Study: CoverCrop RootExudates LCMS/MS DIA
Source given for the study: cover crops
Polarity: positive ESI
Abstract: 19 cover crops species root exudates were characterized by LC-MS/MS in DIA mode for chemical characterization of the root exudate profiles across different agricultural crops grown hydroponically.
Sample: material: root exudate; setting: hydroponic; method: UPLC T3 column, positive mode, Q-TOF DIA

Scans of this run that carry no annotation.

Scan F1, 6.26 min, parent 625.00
149.024 = 15.0, 160.076 = 23.6, 198.128 = 14.7, 199.136 = 16.7, 207.104 = 17.8, 211.136 = 11.8, 216.101 = 14.2, 222.128 = 100.0, 223.132 = 19.8, 228.175 = 26.3, 238.159 = 26.5, 240.175 = 37.8, 242.191 = 28.1, 244.206 = 27.1, 252.175 = 24.1, 254.191 = 35.6, 256.100 = 20.6, 256.206 = 17.9, 257.107 = 29.3, 258.222 = 35.0, 262.108 = 83.5, 263.112 = 13.9, 268.207 = 10.9, 270.222 = 14.9, 347.196 = 10.4, 387.150 = 19.2, 415.184 = 13.1, 461.143 = 10.6

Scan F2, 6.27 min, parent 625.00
149.024 = 12.9, 160.076 = 28.4, 207.065 = 10.5, 207.104 = 17.2, 210.129 = 10.2, 216.101 = 10.9, 222.128 = 100.0, 223.132 = 19.5, 224.143 = 11.6, 228.174 = 16.6, 238.159 = 26.1, 240.175 = 39.6, 242.191 = 23.5, 244.206 = 31.8, 252.175 = 30.1, 254.191 = 50.1, 256.099 = 16.6, 256.206 = 20.7, 257.107 = 24.4, 258.222 = 41.7, 262.108 = 64.2, 263.112 = 10.9, 266.192 = 10.1, 268.207 = 18.5, 270.222 = 18.8, 387.149 = 13.9, 415.183 = 9.9, 485.178 = 16.9

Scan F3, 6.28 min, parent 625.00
149.024 = 11.7, 160.076 = 37.5, 207.066 = 14.9, 207.104 = 17.4, 208.111 = 11.3, 210.129 = 14.2, 222.128 = 100.0, 223.132 = 19.9, 224.143 = 14.5, 226.159 = 14.5, 228.173 = 13.3, 238.160 = 35.3, 240.175 = 45.2, 242.190 = 24.0, 244.206 = 37.6, 252.175 = 38.1, 254.191 = 62.5, 256.100 = 13.5, 256.206 = 26.0, 257.107 = 20.6, 258.222 = 55.9, 262.108 = 41.5, 266.191 = 14.4, 268.207 = 30.1, 270.222 = 25.0, 387.148 = 11.2, 485.179 = 45.0, 571.179 = 11.8

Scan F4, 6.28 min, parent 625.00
160.076 = 56.6, 207.066 = 21.5, 207.104 = 19.0, 210.128 = 20.5, 222.128 = 99.2, 223.131 = 20.8, 224.143 = 16.7, 226.159 = 26.2, 238.159 = 40.4, 240.175 = 52.2, 242.191 = 47.8, 244.206 = 34.1, 252.175 = 40.0, 254.191 = 62.2, 256.206 = 26.6, 257.107 = 17.7, 258.222 = 66.2, 262.108 = 19.4, 266.191 = 15.4, 268.207 = 36.5, 270.222 = 30.9, 292.189 = 15.2, 321.168 = 16.0, 461.143 = 15.6, 485.178 = 100.0, 486.182 = 24.5, 563.211 = 18.5, 571.179 = 27.7

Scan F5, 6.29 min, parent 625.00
135.081 = 15.6, 160.076 = 58.6, 207.066 = 25.4, 207.104 = 17.1, 210.129 = 23.2, 222.128 = 86.0, 223.132 = 20.8, 226.160 = 35.7, 227.167 = 21.9, 238.160 = 28.1, 240.175 = 54.2, 242.191 = 81.0, 244.206 = 24.1, 252.176 = 27.5, 254.191 = 44.7, 256.206 = 21.4, 258.222 = 59.5, 268.207 = 48.2, 270.222 = 31.6, 281.114 = 15.8, 321.169 = 21.4, 353.230 = 48.4, 427.229 = 18.3, 461.143 = 17.8, 485.179 = 100.0, 486.182 = 25.1, 563.212 = 37.8, 571.179 = 30.0

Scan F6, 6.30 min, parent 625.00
160.076 = 53.9, 207.066 = 25.6, 207.103 = 16.8, 210.129 = 21.8, 212.143 = 17.3, 222.128 = 77.7, 223.131 = 16.4, 226.159 = 34.5, 227.166 = 20.7, 238.160 = 17.7, 240.175 = 49.4, 242.191 = 100.0, 243.194 = 18.8, 244.206 = 16.8, 252.175 = 21.0, 254.191 = 30.7, 256.206 = 18.0, 258.222 = 51.8, 268.207 = 82.6, 270.221 = 26.5, 321.168 = 18.8, 353.230 = 82.6, 397.125 = 32.5, 427.229 = 19.3, 485.178 = 60.6, 486.182 = 16.3, 563.211 = 39.0, 571.179 = 20.7

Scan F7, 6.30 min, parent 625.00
130.065 = 13.2, 135.081 = 12.9, 160.076 = 43.3, 207.066 = 24.4, 210.128 = 16.5, 212.143 = 15.3, 222.128 = 67.2, 223.132 = 13.9, 226.160 = 27.8, 227.167 = 17.0, 240.175 = 36.2, 242.191 = 77.5, 243.194 = 13.5, 244.206 = 15.4, 252.176 = 15.3, 254.192 = 19.2, 258.222 = 44.0, 268.207 = 87.5, 269.210 = 15.4, 270.222 = 20.8, 321.168 = 13.9, 353.230 = 100.0, 354.233 = 20.2, 397.126 = 40.8, 401.215 = 29.1, 413.251 = 17.7, 485.180 = 24.4, 563.211 = 22.6

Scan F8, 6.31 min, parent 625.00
135.081 = 7.0, 160.076 = 24.7, 207.066 = 13.2, 207.104 = 6.9, 210.128 = 7.2, 212.143 = 7.2, 222.128 = 34.3, 226.159 = 14.6, 240.175 = 17.8, 242.191 = 34.6, 244.206 = 10.9, 252.175 = 8.3, 254.191 = 10.4, 256.100 = 7.6, 256.207 = 7.3, 257.106 = 7.7, 258.222 = 27.8, 268.207 = 49.3, 269.210 = 8.3, 270.222 = 11.3, 321.168 = 7.6, 353.230 = 100.0, 354.234 = 19.1, 397.127 = 21.9, 401.215 = 21.0, 413.251 = 10.5, 547.382 = 6.6, 563.211 = 7.0

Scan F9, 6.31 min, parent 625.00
135.081 = 4.1, 160.076 = 12.4, 207.066 = 7.1, 210.129 = 4.2, 222.128 = 14.4, 226.159 = 8.4, 228.174 = 3.6, 240.176 = 8.4, 242.191 = 12.6, 244.206 = 7.0, 252.175 = 3.6, 254.191 = 6.9, 256.100 = 8.0, 256.207 = 4.1, 257.107 = 7.3, 258.222 = 18.1, 265.108 = 3.7, 268.207 = 19.5, 270.222 = 6.1, 353.230 = 100.0, 354.234 = 19.3, 369.196 = 8.3, 375.213 = 3.5, 380.184 = 4.2, 397.126 = 6.5, 401.215 = 10.2, 413.252 = 5.4, 491.290 = 5.1

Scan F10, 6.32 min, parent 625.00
135.081 = 3.2, 160.076 = 8.9, 207.066 = 3.9, 222.128 = 7.6, 226.160 = 5.5, 228.174 = 3.3, 240.175 = 5.6, 242.191 = 7.6, 244.207 = 4.9, 254.192 = 6.4, 255.092 = 4.0, 256.100 = 9.6, 256.206 = 3.2, 257.107 = 8.7, 258.222 = 17.5, 259.225 = 3.3, 268.207 = 8.2, 270.222 = 5.1, 353.230 = 100.0, 353.421 = 3.6, 354.234 = 20.9, 360.151 = 4.8, 369.195 = 12.2, 375.212 = 4.4, 380.184 = 7.3, 401.214 = 4.1, 413.251 = 3.8, 491.290 = 6.3

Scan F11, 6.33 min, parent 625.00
91.055 = 4.3, 160.076 = 8.4, 222.128 = 4.1, 226.159 = 4.0, 228.175 = 3.8, 240.176 = 4.6, 242.191 = 6.0, 244.207 = 4.1, 252.176 = 3.3, 254.191 = 6.4, 255.092 = 4.7, 256.100 = 10.5, 257.107 = 9.5, 258.223 = 18.1, 259.223 = 4.3, 267.069 = 3.8, 268.206 = 4.1, 270.222 = 5.3, 277.217 = 4.4, 353.231 = 100.0, 354.234 = 18.8, 360.150 = 5.9, 369.195 = 18.2, 370.199 = 3.3, 375.212 = 4.9, 380.184 = 11.8, 385.168 = 4.1, 491.290 = 6.4

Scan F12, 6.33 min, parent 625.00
91.054 = 4.8, 93.070 = 3.2, 160.076 = 7.7, 228.175 = 3.7, 240.176 = 3.8, 242.191 = 4.2, 254.191 = 5.4, 255.093 = 4.0, 256.100 = 8.5, 257.107 = 7.9, 258.222 = 13.8, 266.192 = 4.2, 267.069 = 4.4, 270.223 = 4.2, 277.217 = 5.9, 353.230 = 100.0, 354.235 = 17.4, 360.151 = 5.5, 369.195 = 22.5, 370.199 = 4.0, 375.212 = 3.5, 380.185 = 15.5, 381.187 = 4.0, 385.168 = 4.7, 387.168 = 3.2, 471.348 = 4.2, 489.358 = 5.9, 491.290 = 4.5

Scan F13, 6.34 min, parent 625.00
91.055 = 5.3, 93.070 = 3.3, 105.070 = 3.3, 115.055 = 3.2, 160.076 = 8.0, 228.175 = 4.1, 240.175 = 3.3, 254.191 = 4.9, 256.100 = 6.8, 257.106 = 6.5, 258.222 = 11.7, 259.219 = 3.3, 266.191 = 4.9, 267.069 = 4.8, 270.222 = 4.1, 277.217 = 6.2, 353.230 = 100.0, 354.233 = 16.5, 360.150 = 3.9, 369.195 = 25.0, 370.199 = 4.4, 375.213 = 3.2, 380.184 = 22.8, 381.187 = 5.3, 385.167 = 4.7, 387.167 = 3.5, 471.348 = 5.0, 489.358 = 6.7

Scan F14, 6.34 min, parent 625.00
91.055 = 6.7, 93.070 = 4.0, 105.070 = 4.0, 115.054 = 4.1, 117.065 = 3.8, 160.076 = 10.8, 228.175 = 6.1, 240.175 = 4.9, 252.175 = 5.2, 254.191 = 6.2, 256.100 = 6.2, 256.207 = 4.4, 257.107 = 6.6, 258.223 = 14.0, 266.192 = 7.1, 267.069 = 5.7, 270.222 = 5.9, 277.217 = 8.1, 353.230 = 100.0, 354.234 = 21.0, 369.195 = 31.9, 370.199 = 5.7, 380.184 = 34.0, 381.187 = 8.0, 385.168 = 5.6, 387.168 = 4.1, 471.348 = 5.4, 489.358 = 7.2

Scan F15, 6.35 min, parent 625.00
91.055 = 8.0, 117.064 = 5.3, 135.081 = 5.1, 149.024 = 6.6, 160.076 = 17.0, 207.067 = 6.4, 228.175 = 8.5, 240.175 = 10.1, 244.207 = 5.1, 252.176 = 8.0, 254.192 = 10.0, 256.100 = 5.3, 256.207 = 6.6, 257.107 = 7.3, 258.223 = 19.4, 266.191 = 9.2, 267.070 = 6.8, 270.222 = 10.2, 277.217 = 7.5, 353.230 = 100.0, 354.234 = 19.5, 369.196 = 35.7, 370.199 = 6.6, 380.184 = 36.7, 381.188 = 8.8, 385.168 = 6.1, 489.359 = 5.5, 493.170 = 6.6

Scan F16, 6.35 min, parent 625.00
91.055 = 9.3, 117.061 = 8.1, 121.029 = 13.4, 149.024 = 28.7, 151.033 = 12.1, 160.076 = 34.3, 185.121 = 8.9, 207.066 = 14.0, 210.128 = 8.8, 222.128 = 8.9, 224.144 = 10.1, 228.175 = 16.2, 238.160 = 9.9, 240.175 = 29.1, 244.207 = 17.1, 252.176 = 15.2, 254.191 = 20.1, 256.207 = 13.2, 257.107 = 9.6, 258.222 = 38.6, 266.191 = 13.0, 270.223 = 20.9, 353.230 = 100.0, 354.233 = 20.0, 369.195 = 40.5, 380.184 = 34.7, 395.075 = 10.4, 493.169 = 13.2

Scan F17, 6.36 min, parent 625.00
121.029 = 36.2, 149.024 = 89.5, 151.033 = 62.9, 160.076 = 72.1, 207.066 = 31.4, 210.129 = 21.8, 222.128 = 37.3, 224.144 = 21.4, 228.175 = 28.5, 236.144 = 14.5, 238.160 = 19.9, 240.175 = 81.6, 241.179 = 15.9, 242.191 = 14.9, 244.207 = 73.9, 252.175 = 26.7, 254.192 = 43.8, 256.206 = 25.6, 257.106 = 18.0, 258.222 = 73.1, 266.192 = 17.9, 270.223 = 44.6, 353.230 = 100.0, 354.233 = 19.2, 369.195 = 40.7, 380.184 = 30.5, 395.074 = 43.5, 493.169 = 24.2

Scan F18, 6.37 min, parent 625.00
121.029 = 25.7, 149.024 = 62.3, 151.033 = 76.9, 160.076 = 61.7, 207.066 = 23.2, 210.129 = 17.6, 222.128 = 56.0, 223.133 = 12.5, 224.143 = 18.7, 228.174 = 19.4, 233.112 = 15.5, 236.144 = 12.9, 238.159 = 15.0, 240.175 = 76.6, 241.179 = 14.6, 244.207 = 100.0, 245.210 = 18.0, 252.175 = 15.9, 254.191 = 35.1, 256.206 = 20.9, 257.107 = 14.6, 258.222 = 59.4, 270.222 = 35.3, 353.230 = 52.6, 361.075 = 14.0, 369.195 = 23.1, 395.075 = 30.1, 493.170 = 13.6

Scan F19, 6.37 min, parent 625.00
121.029 = 13.6, 149.024 = 33.9, 151.033 = 77.6, 160.076 = 49.9, 207.066 = 15.3, 207.104 = 12.9, 210.128 = 13.2, 222.128 = 76.9, 223.132 = 15.7, 224.144 = 13.9, 228.174 = 17.3, 233.112 = 15.1, 236.144 = 12.7, 238.159 = 11.2, 240.175 = 65.6, 241.178 = 12.5, 244.206 = 100.0, 245.210 = 17.9, 252.175 = 13.2, 254.191 = 30.1, 256.206 = 17.3, 257.106 = 11.5, 258.222 = 49.0, 270.222 = 27.7, 353.229 = 48.6, 361.075 = 10.1, 369.195 = 22.3, 395.075 = 11.9

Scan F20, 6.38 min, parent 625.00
149.024 = 20.4, 151.033 = 68.3, 160.076 = 45.0, 207.065 = 11.0, 207.104 = 16.0, 210.129 = 12.3, 222.128 = 100.0, 223.132 = 20.8, 224.143 = 13.2, 228.175 = 17.8, 233.112 = 15.2, 236.144 = 17.0, 238.160 = 10.4, 240.176 = 61.3, 241.179 = 11.1, 242.191 = 9.9, 244.207 = 89.2, 245.210 = 16.2, 252.176 = 15.4, 254.191 = 30.5, 256.207 = 17.3, 257.107 = 9.9, 258.222 = 53.6, 259.225 = 10.2, 268.207 = 9.3, 270.222 = 28.7, 353.230 = 44.6, 369.196 = 23.2

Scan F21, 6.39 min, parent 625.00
149.024 = 9.3, 151.033 = 42.1, 160.076 = 35.0, 185.121 = 9.8, 207.065 = 8.8, 207.104 = 16.0, 210.128 = 10.2, 222.129 = 100.0, 223.132 = 20.1, 224.143 = 10.5, 228.175 = 16.5, 233.112 = 10.1, 236.144 = 18.0, 238.160 = 9.5, 240.176 = 46.3, 241.179 = 8.6, 242.191 = 10.1, 244.207 = 54.3, 245.210 = 8.7, 252.175 = 15.5, 254.191 = 27.7, 256.207 = 15.1, 257.107 = 8.1, 258.223 = 51.3, 259.225 = 9.6, 270.222 = 27.5, 353.230 = 27.9, 369.196 = 15.1

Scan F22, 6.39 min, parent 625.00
151.033 = 26.4, 160.076 = 36.3, 185.120 = 9.9, 207.066 = 10.1, 207.104 = 14.8, 210.129 = 11.5, 222.128 = 100.0, 223.132 = 20.0, 224.142 = 10.4, 228.174 = 17.7, 236.144 = 26.1, 238.159 = 10.0, 240.175 = 40.2, 242.191 = 12.5, 244.207 = 41.7, 252.175 = 26.2, 253.113 = 11.6, 254.191 = 32.3, 256.206 = 17.8, 257.106 = 10.9, 258.222 = 63.2, 259.225 = 12.4, 266.191 = 11.1, 270.222 = 34.6, 272.238 = 16.9, 353.230 = 18.6, 369.195 = 10.6, 493.170 = 9.7

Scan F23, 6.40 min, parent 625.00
130.066 = 14.8, 151.034 = 15.0, 160.076 = 53.3, 207.066 = 16.1, 207.104 = 15.0, 210.129 = 17.9, 222.128 = 100.0, 223.132 = 19.0, 224.143 = 14.4, 228.174 = 18.6, 236.144 = 38.1, 240.176 = 45.8, 242.191 = 21.0, 244.207 = 36.0, 252.176 = 52.9, 253.112 = 14.5, 254.191 = 45.1, 256.206 = 26.5, 257.107 = 17.6, 258.222 = 92.9, 259.225 = 16.8, 266.192 = 16.2, 270.222 = 49.0, 272.238 = 47.2, 353.230 = 15.7, 455.227 = 14.3, 464.263 = 20.2, 493.169 = 24.0

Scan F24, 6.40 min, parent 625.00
130.065 = 18.8, 160.076 = 60.6, 207.066 = 18.0, 210.129 = 16.5, 222.128 = 65.2, 223.133 = 15.3, 224.142 = 14.5, 228.174 = 15.5, 236.144 = 36.5, 238.160 = 15.9, 240.175 = 42.4, 242.191 = 26.5, 244.206 = 27.2, 252.175 = 65.3, 254.191 = 48.9, 256.207 = 29.4, 257.107 = 17.2, 258.222 = 100.0, 259.225 = 17.7, 265.107 = 17.5, 266.191 = 20.1, 270.222 = 56.4, 272.238 = 84.7, 273.241 = 15.6, 353.230 = 17.3, 455.225 = 15.0, 464.263 = 24.6, 493.170 = 37.4

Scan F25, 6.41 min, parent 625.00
130.065 = 25.4, 135.081 = 13.9, 160.076 = 65.0, 198.128 = 14.6, 207.066 = 20.3, 210.128 = 16.0, 222.128 = 36.3, 224.143 = 15.1, 228.174 = 14.8, 236.143 = 27.5, 238.159 = 17.4, 240.175 = 42.2, 242.191 = 28.7, 244.206 = 20.5, 252.175 = 60.3, 254.191 = 46.0, 256.206 = 35.6, 257.106 = 14.5, 258.222 = 95.3, 259.225 = 19.2, 265.108 = 18.6, 266.192 = 18.9, 270.222 = 60.2, 272.238 = 100.0, 273.241 = 19.6, 353.229 = 21.1, 464.262 = 17.7, 493.170 = 44.7

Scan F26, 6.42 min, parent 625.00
114.092 = 11.6, 130.065 = 23.5, 135.080 = 11.5, 160.076 = 61.5, 184.074 = 11.6, 198.128 = 12.1, 207.066 = 17.5, 210.129 = 15.9, 222.128 = 19.7, 224.144 = 14.5, 228.174 = 14.1, 236.144 = 20.0, 238.159 = 16.1, 240.175 = 46.5, 242.190 = 26.0, 244.206 = 16.3, 252.175 = 45.9, 254.191 = 39.7, 256.206 = 37.8, 258.222 = 86.3, 259.225 = 17.0, 265.108 = 16.4, 266.192 = 20.2, 270.222 = 61.0, 272.238 = 100.0, 273.241 = 19.6, 353.229 = 18.3, 493.170 = 40.3

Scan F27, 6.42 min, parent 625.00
114.093 = 13.3, 130.065 = 23.1, 135.081 = 13.7, 160.076 = 62.1, 184.074 = 12.2, 207.066 = 17.7, 210.128 = 15.6, 224.144 = 16.4, 228.174 = 17.0, 236.143 = 12.7, 238.159 = 17.7, 240.175 = 54.7, 242.190 = 25.1, 244.207 = 17.5, 248.095 = 16.3, 252.175 = 41.4, 254.191 = 40.7, 256.206 = 44.1, 258.222 = 98.6, 259.225 = 17.7, 265.109 = 15.6, 266.191 = 21.6, 268.207 = 12.8, 270.222 = 64.9, 272.238 = 100.0, 273.241 = 20.3, 353.230 = 12.6, 493.169 = 34.0

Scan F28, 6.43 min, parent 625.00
114.092 = 11.3, 130.065 = 19.3, 160.076 = 57.3, 207.066 = 15.6, 209.118 = 12.7, 210.128 = 19.4, 224.143 = 18.4, 228.174 = 21.2, 238.159 = 15.1, 240.175 = 65.9, 241.179 = 13.8, 242.190 = 19.2, 244.207 = 17.3, 247.088 = 14.3, 248.095 = 28.2, 252.175 = 42.4, 254.191 = 41.1, 256.206 = 44.5, 258.222 = 100.0, 259.225 = 17.8, 265.107 = 11.4, 266.191 = 23.5, 268.207 = 13.3, 270.222 = 61.2, 272.238 = 93.2, 273.241 = 19.1, 385.122 = 37.1, 493.169 = 21.5

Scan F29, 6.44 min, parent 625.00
130.065 = 13.3, 160.076 = 53.1, 207.066 = 13.1, 209.118 = 12.0, 210.129 = 23.6, 224.143 = 18.0, 228.174 = 21.0, 238.159 = 12.6, 240.175 = 75.2, 241.179 = 13.7, 242.190 = 15.9, 244.206 = 17.7, 247.088 = 15.8, 248.095 = 29.3, 252.175 = 43.9, 254.191 = 42.8, 256.206 = 41.8, 258.222 = 100.0, 259.225 = 18.8, 266.192 = 23.0, 268.207 = 14.4, 270.222 = 56.2, 272.238 = 81.5, 273.241 = 16.1, 384.115 = 19.6, 385.122 = 80.8, 386.124 = 21.0, 493.169 = 12.3

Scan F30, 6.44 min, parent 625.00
130.066 = 12.7, 135.081 = 10.0, 160.076 = 44.0, 207.066 = 11.7, 208.113 = 10.2, 210.129 = 21.3, 224.144 = 14.3, 226.159 = 10.8, 228.175 = 17.7, 238.160 = 9.6, 240.176 = 62.6, 241.178 = 12.9, 242.190 = 11.5, 244.206 = 15.4, 248.095 = 16.8, 252.176 = 41.1, 254.191 = 35.3, 256.207 = 33.8, 258.223 = 85.2, 259.225 = 15.3, 266.192 = 17.7, 268.207 = 12.0, 270.222 = 43.2, 272.238 = 46.7, 273.241 = 9.5, 384.114 = 25.8, 385.122 = 100.0, 386.126 = 28.5
